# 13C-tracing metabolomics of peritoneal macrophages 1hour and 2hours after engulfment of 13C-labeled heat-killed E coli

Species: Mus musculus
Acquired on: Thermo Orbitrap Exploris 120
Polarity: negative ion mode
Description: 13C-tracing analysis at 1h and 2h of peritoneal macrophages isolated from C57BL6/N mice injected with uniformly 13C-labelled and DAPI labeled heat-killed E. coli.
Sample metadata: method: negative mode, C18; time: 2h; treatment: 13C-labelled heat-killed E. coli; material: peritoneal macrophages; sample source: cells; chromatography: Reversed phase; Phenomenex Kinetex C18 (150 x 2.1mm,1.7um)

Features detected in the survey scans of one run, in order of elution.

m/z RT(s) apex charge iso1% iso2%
368.122 108 1.0e5 - - -
329.161 108 8.2e4 - - -
289.166 108 8.0e4 - - -
384.968 108 6.7e4 - - -
547.113 108 6.6e4 - - -
244.023 108 6.1e4 - - -
177.095 108 5.4e4 - - -
184.002 108 5.2e4 - - -
261.026 108 3.8e5 - - -
165.837 108 2.7e5 - - -
342.001 108 1.6e5 - - -
290.028 108 1.6e5 - - -
380.051 108 1.5e5 - - -
167.834 108 1.1e5 - - -
288.083 108 8.3e4 - - -
737.252 108 8.3e4 - - -
436.988 108 6.8e4 - - -
425.203 108 6.3e4 - - -
190.859 108 6.1e4 - - -
145.051 108 5.8e4 - - -
205.110 108 5.6e4 - - -
303.073 108 5.5e4 - - -
344.979 108 5.4e4 - - -
330.974 108 5.3e4 - - -
239.084 108 2.3e5 - - -
363.060 108 2.1e5 - - -
301.166 108 2.1e5 - - -
367.032 108 1.4e5 - - -
241.108 108 1.4e5 - - -
268.983 108 1.1e5 - - -
256.086 108 1.1e5 - - -
271.119 108 1.0e5 - - -
303.991 108 9.0e4 - - -
331.972 108 8.1e4 - - -
356.016 108 8.0e4 - - -
363.166 108 7.3e4 - - -
197.082 108 7.2e4 - - -
71.014 108 6.6e4 - - -
305.124 108 6.5e4 - - -
408.990 108 6.0e4 - - -
